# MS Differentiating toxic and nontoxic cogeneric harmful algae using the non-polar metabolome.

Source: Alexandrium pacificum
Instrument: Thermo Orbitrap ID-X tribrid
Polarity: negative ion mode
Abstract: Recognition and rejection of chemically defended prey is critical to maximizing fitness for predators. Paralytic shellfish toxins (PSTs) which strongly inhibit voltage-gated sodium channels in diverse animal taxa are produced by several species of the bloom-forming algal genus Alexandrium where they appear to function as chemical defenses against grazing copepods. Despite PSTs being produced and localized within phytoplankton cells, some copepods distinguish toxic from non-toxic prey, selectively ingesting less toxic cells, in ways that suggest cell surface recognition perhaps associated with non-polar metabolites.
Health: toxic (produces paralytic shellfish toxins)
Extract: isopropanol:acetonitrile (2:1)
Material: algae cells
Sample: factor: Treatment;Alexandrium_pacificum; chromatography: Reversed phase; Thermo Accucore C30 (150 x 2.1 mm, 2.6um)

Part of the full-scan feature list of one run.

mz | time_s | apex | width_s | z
383.316 | 130 | 7.8e5 | 5 | 1
537.329 | 131 | 1.3e6 | 4 | 1
1007.523 | 131 | 9.6e5 | 7 | 1
271.228 | 131 | 8.6e5 | 3 | 1
367.264 | 132 | 9.0e5 | 3 | 1
381.301 | 132 | 8.3e5 | 8 | 1
739.431 | 132 | 7.5e5 | 4 | 1
441.359 | 132 | 6.5e5 | 8 | -
686.427 | 133 | 2.6e6 | 4 | 1
849.468 | 133 | 1.4e6 | 4 | 1
707.388 | 134 | 2.3e6 | 4 | 2
862.938 | 134 | 1.6e6 | 4 | 1
552.332 | 134 | 9.3e5 | 7 | 1
404.302 | 134 | 6.4e5 | 3 | 1
467.375 | 135 | 1.8e6 | 11 | 1
377.142 | 135 | 1.2e6 | 3 | 1
737.415 | 135 | 7.9e5 | 3 | 1
914.564 | 136 | 1.2e6 | 3 | 1
430.318 | 137 | 1.8e6 | 4 | 1
544.296 | 137 | 1.3e6 | 3 | 1
498.306 | 137 | 7.5e5 | 3 | 1
420.289 | 137 | 5.8e5 | 4 | 1
395.317 | 137 | 8.8e5 | 8 | 1
299.259 | 137 | 7.7e5 | 4 | 1
1035.554 | 138 | 9.5e5 | 6 | -
845.470 | 138 | 8.7e5 | 4 | 1
437.364 | 139 | 7.0e5 | 7 | -
327.127 | 139 | 6.8e5 | 4 | 1
539.433 | 139 | 5.9e5 | 6 | -
343.285 | 139 | 5.7e5 | 5 | 1
562.395 | 139 | 1.8e7 | 4 | 1
327.233 | 139 | 3.7e6 | 3 | 1
875.520 | 139 | 1.9e6 | 4 | 1
425.306 | 139 | 9.8e5 | 3 | 1
525.417 | 139 | 9.8e5 | 11 | 1
455.375 | 139 | 8.5e5 | 4 | 1
630.383 | 139 | 7.5e5 | 3 | 1
447.297 | 139 | 6.7e5 | 4 | 1
1036.557 | 139 | 5.6e5 | 6 | -
381.337 | 140 | 2.4e6 | 6 | -
427.158 | 140 | 1.9e6 | 4 | 1
912.935 | 140 | 8.7e5 | 8 | 1
962.931 | 140 | 5.6e5 | 4 | 1
863.483 | 140 | 1.1e7 | 4 | 1
913.561 | 142 | 5.9e5 | 3 | -
367.264 | 143 | 5.7e7 | 3 | 1
923.589 | 143 | 1.7e6 | 3 | 1
439.380 | 143 | 3.8e6 | 7 | 1
729.366 | 143 | 2.4e6 | 3 | 1
469.390 | 143 | 1.9e6 | 6 | 1
453.395 | 144 | 3.7e6 | 4 | 1
495.406 | 144 | 1.6e6 | 5 | 1
942.595 | 144 | 7.9e5 | 3 | 1
783.457 | 144 | 7.4e5 | 3 | 1
369.301 | 144 | 6.9e5 | 8 | -
382.341 | 144 | 5.9e5 | 7 | -
469.354 | 144 | 5.9e5 | 4 | 1
479.411 | 144 | 5.8e5 | 4 | -
667.533 | 144 | 9.0e7 | 3 | 1
666.536 | 144 | 2.1e7 | 3 | -
429.195 | 144 | 7.8e6 | 4 | 1
451.380 | 144 | 4.8e6 | 3 | 1
395.353 | 144 | 3.4e6 | 3 | 1
411.348 | 144 | 2.8e6 | 6 | 1
409.332 | 144 | 2.5e6 | 3 | 1
365.246 | 144 | 2.4e6 | 3 | 1
313.239 | 144 | 2.0e6 | 3 | 1
375.275 | 144 | 2.0e6 | 3 | 1
313.275 | 144 | 1.8e6 | 3 | 1
444.333 | 144 | 1.4e6 | 5 | 1
457.317 | 144 | 1.4e6 | 3 | 1
353.306 | 144 | 1.3e6 | 3 | 1
481.391 | 144 | 1.3e6 | 6 | 1
483.406 | 144 | 1.2e6 | 6 | 1
693.389 | 144 | 1.2e6 | 3 | 1
724.459 | 144 | 1.2e6 | 4 | 1
523.438 | 144 | 1.1e6 | 5 | 1
465.396 | 144 | 1.0e6 | 7 | 1
869.575 | 144 | 7.9e5 | 4 | 1
527.433 | 144 | 7.7e5 | 8 | 1
581.442 | 144 | 7.7e5 | 6 | 1
551.433 | 144 | 7.4e5 | 6 | 1
455.411 | 144 | 7.0e5 | 4 | 1
507.407 | 144 | 6.8e5 | 5 | 1
513.417 | 144 | 6.8e5 | 4 | 1
609.473 | 144 | 6.6e5 | 6 | -
566.328 | 144 | 6.5e5 | 3 | -
297.244 | 144 | 6.4e5 | 3 | 1
565.447 | 144 | 6.2e5 | 6 | 1
327.290 | 144 | 6.1e5 | 3 | 1
953.509 | 144 | 6.1e5 | 4 | 1
567.426 | 144 | 5.9e5 | 13 | 1
430.195 | 144 | 5.7e5 | 4 | 1
787.427 | 144 | 5.7e5 | 4 | 1
441.359 | 144 | 5.6e5 | 6 | -
553.449 | 145 | 9.2e5 | 9 | 1
891.515 | 145 | 7.9e5 | 7 | 1
397.369 | 145 | 6.8e5 | 3 | -
873.501 | 145 | 6.5e5 | 5 | 1
481.333 | 145 | 6.1e5 | 3 | -
844.543 | 145 | 3.3e6 | 4 | 1
425.364 | 145 | 2.0e6 | 4 | 1
595.361 | 145 | 1.7e6 | 3 | 1
383.317 | 145 | 1.2e6 | 4 | 1
423.348 | 145 | 9.3e5 | 13 | 1
681.401 | 145 | 6.5e5 | 5 | 1
379.158 | 146 | 2.7e6 | 3 | 1
692.552 | 146 | 1.1e6 | 3 | -
535.438 | 146 | 7.8e5 | 4 | 1
158.975 | 146 | 6.3e6 | 10 | 1
693.548 | 146 | 4.4e6 | 3 | 1
509.422 | 146 | 2.3e6 | 8 | 1
434.305 | 146 | 1.2e6 | 6 | 1
913.561 | 146 | 1.0e6 | 3 | 1
159.975 | 146 | 8.7e5 | 9 | -
899.585 | 146 | 7.4e5 | 4 | 1
959.566 | 146 | 7.3e5 | 3 | 1
501.315 | 146 | 6.6e5 | 8 | 1
810.501 | 146 | 6.2e5 | 3 | 1
391.262 | 146 | 5.6e5 | 3 | -
949.537 | 147 | 1.2e6 | 3 | 1
962.932 | 147 | 5.8e5 | 7 | 1
695.453 | 149 | 9.2e5 | 4 | 1
299.259 | 149 | 7.2e5 | 4 | 1
683.417 | 149 | 6.0e5 | 6 | 1
548.361 | 150 | 1.1e6 | 3 | 1
325.275 | 150 | 6.2e5 | 4 | -
313.275 | 151 | 9.4e5 | 5 | 1
327.290 | 152 | 3.2e6 | 3 | 1
915.576 | 153 | 8.8e5 | 4 | 1
695.404 | 154 | 9.4e5 | 4 | 1
973.517 | 155 | 6.4e6 | 3 | 1
757.420 | 156 | 1.5e6 | 4 | 1
158.975 | 158 | 7.0e6 | 12 | 1
870.522 | 158 | 1.6e6 | 4 | 1
385.343 | 158 | 9.0e6 | 3 | 1
375.315 | 158 | 5.3e6 | 3 | 1
341.306 | 158 | 1.3e6 | 5 | 1
397.332 | 158 | 1.2e6 | 4 | 1
715.660 | 158 | 8.7e5 | 3 | 1
475.328 | 158 | 6.6e5 | 4 | -
355.158 | 159 | 1.8e7 | 3 | 1
453.395 | 159 | 9.4e6 | 4 | 1
423.384 | 159 | 6.9e6 | 6 | 1
481.427 | 159 | 5.8e6 | 6 | 1
495.443 | 159 | 4.9e6 | 4 | 1
511.438 | 159 | 3.9e6 | 5 | 1
508.365 | 159 | 3.7e6 | 4 | 1
757.397 | 159 | 3.1e6 | 3 | 1
537.454 | 159 | 1.9e6 | 4 | 1
356.158 | 159 | 1.8e6 | 3 | 1
523.438 | 159 | 1.4e6 | 4 | 1
569.478 | 159 | 9.3e5 | 6 | 1
159.975 | 159 | 8.5e5 | 12 | -
353.163 | 159 | 8.3e5 | 3 | -
539.469 | 159 | 8.1e5 | 7 | 1
497.422 | 159 | 8.1e5 | 9 | 1
469.390 | 159 | 8.1e5 | 4 | 1
711.448 | 159 | 7.4e5 | 5 | 1
687.448 | 159 | 7.4e5 | 9 | 1
625.505 | 159 | 7.0e5 | 4 | 1
698.467 | 159 | 7.0e5 | 3 | 1
479.411 | 159 | 6.5e5 | 11 | -
667.479 | 159 | 5.8e5 | 4 | 1
651.520 | 159 | 5.8e5 | 6 | 1
231.932 | 159 | 5.6e5 | 4 | -
729.178 | 159 | 5.6e5 | 2 | -
493.427 | 159 | 3.3e6 | 4 | 1
525.454 | 159 | 2.9e6 | 4 | 1
664.479 | 159 | 1.9e6 | 3 | 1
437.364 | 159 | 1.5e6 | 4 | 1
735.449 | 159 | 1.5e6 | 7 | 1
899.585 | 159 | 1.2e6 | 3 | 1
411.348 | 159 | 9.9e5 | 8 | 1
595.494 | 159 | 9.4e5 | 6 | 1
609.509 | 159 | 9.3e5 | 5 | 1
567.462 | 159 | 9.0e5 | 6 | -
581.478 | 159 | 7.4e5 | 4 | 1
623.489 | 159 | 6.7e5 | 4 | 1
425.400 | 159 | 6.1e5 | 5 | 1
535.438 | 159 | 5.9e5 | 4 | 1
609.473 | 159 | 5.8e5 | 6 | 1
975.532 | 160 | 5.7e7 | 4 | 1
759.436 | 160 | 1.9e7 | 3 | 1
721.420 | 160 | 2.3e6 | 3 | 1
772.477 | 160 | 1.8e6 | 4 | 1
565.483 | 160 | 1.1e6 | 4 | 1
327.290 | 160 | 9.9e5 | 4 | -
895.554 | 160 | 9.6e5 | 3 | 1
507.443 | 160 | 8.7e5 | 5 | 1
607.494 | 160 | 7.5e5 | 4 | 1
593.478 | 160 | 7.2e5 | 5 | 1
688.482 | 160 | 6.9e5 | 3 | 1
637.505 | 160 | 6.8e5 | 4 | 1
597.390 | 160 | 6.6e5 | 3 | -
497.458 | 160 | 6.6e5 | 5 | 1
913.601 | 160 | 6.5e5 | 6 | 1
555.462 | 160 | 6.2e5 | 5 | -
667.515 | 160 | 5.6e5 | 4 | 1
755.474 | 160 | 7.7e5 | 4 | 1
1906.067 | 160 | 7.3e5 | 3 | 1
965.504 | 160 | 7.2e5 | 4 | 1
1043.520 | 161 | 1.6e6 | 6 | 1
465.305 | 161 | 7.7e5 | 3 | 1
437.400 | 161 | 1.3e6 | 7 | 1
381.174 | 162 | 3.3e6 | 4 | 1
481.354 | 163 | 4.5e6 | 4 | 1
467.411 | 164 | 1.4e6 | 7 | 1
522.381 | 164 | 7.5e5 | 6 | -
623.393 | 164 | 6.7e5 | 3 | 1
658.482 | 164 | 6.1e5 | 4 | 1
393.278 | 164 | 2.5e6 | 4 | 1
433.333 | 164 | 2.1e6 | 3 | 1
339.290 | 164 | 1.2e6 | 3 | 1
723.595 | 165 | 2.7e7 | 3 | 1
722.599 | 165 | 6.7e6 | 3 | -
977.548 | 165 | 4.0e6 | 3 | 1
457.227 | 165 | 3.5e6 | 4 | 1
403.307 | 165 | 1.8e6 | 4 | 1
668.511 | 165 | 1.6e6 | 4 | 1
492.370 | 165 | 7.6e5 | 4 | 1
737.463 | 165 | 2.5e6 | 6 | 1
799.464 | 165 | 8.9e5 | 4 | 1
407.296 | 166 | 1.0e7 | 3 | 1
551.469 | 166 | 2.1e6 | 7 | 1
876.584 | 166 | 1.8e6 | 7 | 1
699.423 | 166 | 5.9e5 | 3 | 1
811.464 | 166 | 4.9e7 | 4 | 1
801.436 | 166 | 2.6e6 | 3 | 1
507.222 | 166 | 1.9e6 | 3 | 1
897.570 | 166 | 1.5e6 | 4 | 1
1173.762 | 166 | 6.9e5 | 2 | 1
1001.548 | 167 | 5.0e6 | 3 | 1
879.451 | 167 | 1.5e6 | 4 | 1
1577.930 | 167 | 5.8e5 | 3 | 1
828.454 | 167 | 5.6e5 | 3 | 1
623.452 | 167 | 1.6e6 | 4 | 1
925.441 | 167 | 1.0e6 | 3 | 1
666.495 | 167 | 8.4e5 | 6 | 1
656.466 | 167 | 5.7e5 | 3 | 1
780.472 | 169 | 6.3e5 | 4 | 1
451.380 | 169 | 7.9e5 | 5 | -
801.480 | 171 | 9.6e5 | 3 | 1
763.479 | 171 | 2.4e6 | 6 | 1
1003.564 | 172 | 5.4e7 | 4 | 1
881.467 | 172 | 4.7e6 | 4 | 1
927.458 | 172 | 2.2e6 | 4 | 1
803.451 | 172 | 1.0e6 | 4 | 1
1772.047 | 172 | 9.0e5 | 4 | 1
813.480 | 172 | 6.1e7 | 4 | 1
723.436 | 172 | 1.6e6 | 4 | 1
839.564 | 172 | 5.8e5 | 4 | 1
739.479 | 173 | 3.3e6 | 6 | 1
1071.552 | 173 | 1.3e6 | 6 | 1
682.490 | 173 | 8.2e5 | 3 | 1
681.412 | 174 | 8.8e5 | 4 | 1
580.339 | 174 | 6.8e5 | 3 | 1
425.364 | 174 | 6.3e5 | 6 | 1
521.459 | 174 | 6.3e5 | 10 | 1
539.469 | 174 | 1.0e6 | 4 | 1
639.447 | 175 | 9.6e5 | 4 | 1
979.564 | 176 | 3.5e6 | 4 | 1
761.452 | 176 | 7.5e5 | 4 | 1
898.626 | 176 | 7.5e5 | 4 | 1
864.563 | 176 | 6.9e5 | 4 | 1
413.375 | 177 | 4.7e6 | 6 | 1
158.975 | 177 | 2.5e6 | 6 | 1
403.346 | 177 | 6.6e5 | 4 | 1
465.432 | 178 | 5.2e6 | 4 | 1
523.474 | 178 | 1.8e6 | 6 | 1
815.495 | 179 | 4.1e6 | 3 | 1
789.495 | 179 | 4.0e6 | 6 | 1
553.483 | 179 | 1.3e6 | 6 | 1
537.490 | 179 | 1.2e6 | 4 | 1
462.359 | 179 | 7.0e5 | 4 | 1
495.443 | 179 | 3.7e6 | 4 | 1
618.458 | 180 | 7.0e5 | 4 | 1
839.495 | 180 | 2.4e7 | 4 | 1
907.483 | 180 | 1.1e6 | 5 | 1
465.396 | 180 | 7.2e5 | 5 | 1
829.467 | 180 | 5.8e5 | 4 | 1
837.483 | 181 | 6.0e6 | 4 | 1
1029.580 | 181 | 2.3e6 | 4 | 1
564.344 | 181 | 1.4e6 | 4 | 1
535.474 | 181 | 1.2e6 | 6 | 1
937.514 | 181 | 6.0e6 | 4 | 1
689.463 | 182 | 1.5e6 | 11 | 1
976.616 | 183 | 2.9e6 | 3 | 1
737.452 | 183 | 8.1e5 | 4 | 1
1005.580 | 184 | 7.7e5 | 5 | 1
890.579 | 185 | 2.6e6 | 4 | 1
815.495 | 185 | 1.7e6 | 4 | 1
746.542 | 186 | 5.1e6 | 4 | 1
158.975 | 186 | 2.9e6 | 5 | -
765.471 | 186 | 1.9e6 | 4 | 1
479.448 | 186 | 1.0e6 | 3 | 1
567.499 | 186 | 7.9e5 | 5 | 1
383.189 | 186 | 4.6e6 | 3 | 1
509.459 | 186 | 1.8e6 | 4 | 1
831.483 | 186 | 1.5e6 | 4 | 1
593.515 | 186 | 1.3e6 | 9 | -
682.526 | 186 | 9.5e5 | 5 | 1
841.511 | 187 | 3.6e7 | 4 | 1
876.584 | 187 | 2.7e6 | 4 | 1
909.499 | 187 | 1.9e6 | 4 | 1
955.488 | 187 | 1.4e6 | 3 | 1
839.564 | 188 | 6.0e5 | 7 | 1
741.471 | 188 | 7.6e5 | 4 | 1
593.406 | 188 | 6.3e5 | 4 | 1
574.414 | 188 | 5.7e5 | 4 | 1
615.463 | 189 | 6.5e5 | 4 | 1
865.511 | 190 | 1.3e6 | 4 | 1
197.808 | 190 | 8.8e5 | 3 | -
170.833 | 190 | 6.3e5 | 3 | -
195.811 | 190 | 6.2e5 | 3 | -
763.467 | 191 | 3.7e7 | 4 | 1
831.455 | 191 | 9.9e5 | 4 | 1
693.418 | 191 | 7.3e5 | 4 | 1
666.495 | 192 | 7.6e5 | 4 | 1
817.511 | 192 | 8.4e6 | 4 | 1
479.411 | 192 | 6.1e5 | 4 | 1
1043.601 | 193 | 3.1e6 | 4 | 1
984.582 | 194 | 7.7e5 | 4 | 1
916.594 | 195 | 2.8e7 | 4 | 1
791.487 | 196 | 6.1e5 | 4 | 1
816.563 | 197 | 3.2e7 | 4 | 1
867.527 | 197 | 5.0e6 | 4 | 1
718.511 | 197 | 8.1e5 | 4 | 1
884.551 | 198 | 7.9e5 | 5 | 1
695.433 | 200 | 1.3e6 | 4 | 1
680.510 | 200 | 1.2e6 | 4 | 1
581.515 | 200 | 7.7e5 | 7 | 1
717.471 | 201 | 3.8e6 | 4 | 1
646.490 | 201 | 1.4e6 | 4 | 1
789.495 | 201 | 5.7e5 | 5 | 1
667.479 | 201 | 1.7e6 | 6 | 1
843.527 | 201 | 9.3e5 | 4 | 1
819.538 | 202 | 7.7e5 | 5 | 1
588.430 | 203 | 8.7e6 | 4 | 1
787.500 | 203 | 3.6e6 | 4 | 1
834.595 | 203 | 1.6e6 | 4 | 1
441.406 | 204 | 2.8e7 | 4 | 1
837.814 | 204 | 5.2e6 | 4 | 1
863.564 | 204 | 2.9e6 | 4 | 1
827.786 | 204 | 1.3e6 | 4 | 1
158.975 | 205 | 4.0e6 | 6 | 1
431.378 | 205 | 3.6e6 | 4 | 1
555.383 | 205 | 1.7e6 | 6 | 1
881.548 | 205 | 3.2e6 | 4 | 1
614.445 | 206 | 8.9e6 | 4 | 1
565.520 | 206 | 1.1e6 | 7 | 1
744.482 | 206 | 7.3e5 | 4 | 1
595.530 | 207 | 7.9e5 | 6 | 1
602.446 | 207 | 5.7e5 | 4 | 1
865.514 | 207 | 8.5e6 | 3 | 1
507.479 | 207 | 5.0e6 | 4 | 1
537.490 | 208 | 4.0e6 | 3 | 1
851.564 | 208 | 3.5e6 | 4 | 1
835.569 | 208 | 1.3e6 | 3 | 1
893.542 | 208 | 1.0e6 | 4 | 1
579.535 | 208 | 9.1e5 | 4 | 1
493.427 | 208 | 7.6e5 | 4 | 1
577.520 | 208 | 1.5e6 | 3 | 1
833.471 | 208 | 1.1e6 | 6 | -
1015.529 | 208 | 7.2e5 | 3 | 1
717.495 | 209 | 3.3e6 | 5 | 1
765.483 | 210 | 1.2e8 | 4 | 1
1531.973 | 210 | 2.1e6 | 4 | 1
833.554 | 211 | 2.9e6 | 6 | 1
874.605 | 211 | 8.3e5 | 4 | 1
1366.976 | 211 | 5.8e5 | 3 | 1
646.490 | 212 | 7.1e6 | 4 | 1
743.511 | 212 | 7.9e5 | 14 | 1
705.471 | 212 | 6.1e5 | 5 | 1
791.498 | 213 | 3.4e6 | 4 | 1
830.579 | 213 | 1.5e6 | 4 | 1
666.495 | 213 | 1.9e6 | 5 | 1
1121.649 | 213 | 8.4e5 | 4 | 1
904.616 | 215 | 2.0e7 | 4 | 1
774.574 | 215 | 1.5e7 | 4 | 1
805.559 | 215 | 1.6e6 | 5 | 1
743.487 | 215 | 1.1e6 | 6 | 1
818.579 | 217 | 2.5e6 | 4 | 1
731.487 | 217 | 8.6e5 | 6 | -
881.519 | 217 | 1.6e6 | 4 | 1
769.511 | 218 | 2.4e6 | 4 | 1
865.579 | 218 | 1.9e7 | 6 | 1
796.558 | 218 | 7.3e6 | 4 | 1
521.495 | 218 | 8.2e5 | 6 | 1
602.445 | 219 | 4.7e6 | 4 | 1
537.348 | 220 | 1.1e6 | 4 | 1
551.506 | 220 | 9.9e5 | 6 | 1
492.342 | 220 | 9.1e5 | 4 | 1
491.342 | 220 | 9.6e6 | 4 | 1
793.558 | 220 | 4.3e6 | 4 | 1
723.465 | 220 | 1.6e6 | 3 | 1
537.490 | 220 | 1.2e6 | 7 | 1
933.567 | 220 | 6.6e5 | 6 | 1
983.503 | 220 | 5.6e5 | 4 | 1
635.562 | 221 | 1.1e6 | 10 | 1
